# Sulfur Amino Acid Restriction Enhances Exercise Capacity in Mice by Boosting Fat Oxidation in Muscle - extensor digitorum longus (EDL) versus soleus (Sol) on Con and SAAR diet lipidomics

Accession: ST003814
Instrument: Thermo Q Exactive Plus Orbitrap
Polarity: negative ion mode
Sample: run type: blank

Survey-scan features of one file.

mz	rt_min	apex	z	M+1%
468.282	16.06	2.8e4	-	-
756.554	16.08	3.7e4	-	-
397.332	16.08	3.4e4	-	-
977.886	16.11	4.3e4	-	-
981.770	16.11	4.2e4	-	-
359.171	16.11	3.0e4	-	-
537.489	16.11	3.0e4	-	-
239.092	16.11	2.9e4	-	-
295.155	16.13	2.9e4	-	-
773.670	16.13	2.7e4	-	-
503.206	16.13	2.2e4	-	-
649.589	16.15	5.7e4	-	-
239.060	16.15	3.5e4	-	-
327.145	16.15	3.3e4	-	-
826.636	16.15	3.2e4	-	-
212.911	16.15	2.2e4	-	-
693.651	16.18	3.7e4	-	-
639.521	16.18	3.6e4	-	-
488.150	16.18	3.5e4	-	-
872.626	16.18	3.2e4	-	-
998.769	16.18	3.1e4	-	-
479.483	16.18	2.5e4	-	-
357.156	16.18	2.4e4	-	-
734.950	16.18	2.4e4	-	-
558.228	16.20	4.0e4	-	-
691.963	16.20	3.1e4	-	-
297.135	16.20	2.8e4	-	-
341.966	16.20	2.1e4	-	-
556.231	16.22	5.3e4	-	-
982.875	16.22	5.2e4	-	-
689.682	16.22	3.5e4	-	-
255.087	16.22	3.4e4	-	-
213.113	16.22	3.2e4	-	-
758.963	16.22	3.2e4	-	-
403.197	16.22	2.7e4	-	-
863.448	16.22	2.6e4	-	-
951.885	16.25	5.8e4	1	68
809.637	16.25	5.3e4	-	-
338.240	16.25	4.4e4	-	-
709.564	16.25	4.4e4	-	-
421.405	16.25	4.0e4	-	-
757.646	16.25	3.8e4	-	-
315.181	16.25	3.1e4	-	-
300.968	16.25	2.8e4	-	-
234.158	16.25	2.6e4	-	-
781.610	16.27	5.8e4	-	-
825.600	16.27	5.7e4	-	-
637.589	16.27	4.3e4	-	-
223.134	16.27	3.6e4	-	-
301.863	16.27	3.4e4	-	-
281.176	16.27	2.8e4	-	-
302.928	16.27	2.8e4	-	-
243.087	16.27	2.7e4	-	-
201.077	16.27	2.7e4	-	-
298.247	16.27	2.3e4	-	-
994.807	16.29	4.5e4	-	-
519.149	16.29	3.5e4	-	-
431.228	16.29	3.3e4	-	-
864.448	16.29	3.1e4	-	-
858.600	16.32	4.1e4	-	-
760.295	16.32	3.5e4	-	-
805.765	16.32	3.5e4	-	-
259.155	16.32	3.0e4	-	-
286.036	16.32	2.8e4	-	-
736.219	16.32	2.6e4	-	-
763.271	16.32	2.5e4	-	-
721.647	16.34	4.0e4	-	-
782.613	16.34	3.9e4	-	-
706.959	16.34	3.5e4	-	-
825.414	16.34	3.4e4	-	-
773.669	16.34	3.0e4	-	-
940.853	16.34	2.8e4	-	-
232.925	16.37	3.8e4	-	-
747.540	16.37	2.9e4	-	-
455.166	16.39	3.0e4	-	-
221.889	16.39	3.0e4	-	-
257.176	16.39	2.9e4	-	-
411.348	16.41	3.0e4	-	-
811.588	16.41	2.5e4	-	-
215.129	16.44	4.1e4	-	-
494.502	16.44	3.3e4	-	-
752.368	16.46	4.4e4	-	-
257.103	16.46	4.1e4	-	-
509.457	16.46	3.3e4	-	-
659.550	16.46	3.2e4	-	-
751.694	16.46	2.8e4	-	-
949.766	16.48	3.1e4	-	-
754.659	16.51	4.2e4	1	72
814.601	16.51	3.4e4	-	-
665.966	16.53	3.5e4	-	-
967.763	16.53	2.9e4	-	-
261.892	16.53	2.4e4	-	-
301.145	16.55	3.9e4	-	-
359.171	16.55	3.2e4	-	-
817.584	16.58	4.7e4	-	-
286.036	16.58	3.6e4	-	-
267.144	16.58	3.1e4	-	-
245.984	16.58	2.9e4	-	-
990.627	16.60	4.7e4	-	-
537.489	16.60	4.6e4	-	-
